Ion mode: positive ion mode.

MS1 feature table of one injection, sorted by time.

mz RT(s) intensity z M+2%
848.7 155 2.1e5 - -
436.3 155 2.1e5 - -
633.5 155 1.9e5 - -
582.2 155 1.8e5 - -
579.1 158 3.9e5 - -
568.5 158 2.7e5 - -
647.9 158 2.3e5 - -
438.4 158 2.1e5 - -
364.2 158 2.1e5 - -
776.0 158 2.1e5 1 -
541.6 158 1.9e5 - -
409.5 158 1.9e5 - -
918.2 161 2.7e5 1 -
369.2 161 2.7e5 - -
702.9 161 2.6e5 - -
575.5 161 2.2e5 - -
486.3 161 1.9e5 - -
685.2 163 3.2e5 - -
562.7 163 2.5e5 - -
392.2 163 2.4e5 - -
636.6 163 2.4e5 - -
631.0 163 2.1e5 - -
600.0 163 2.1e5 - -
355.3 163 2.0e5 - -
708.6 166 4.1e5 1 -
444.3 166 4.0e5 - -
566.4 166 2.6e5 - -
580.5 166 2.1e5 - -
440.5 166 2.0e5 - -
378.2 168 2.8e5 - -
441.2 168 2.6e5 - -
559.1 168 2.6e5 - -
616.2 168 2.3e5 - -
752.7 168 2.2e5 1 -
583.5 168 2.0e5 - -
383.2 168 1.8e5 - -
395.2 171 3.9e5 - -
397.2 171 2.5e5 - -
437.4 171 1.9e5 - -
445.5 174 2.2e5 - -
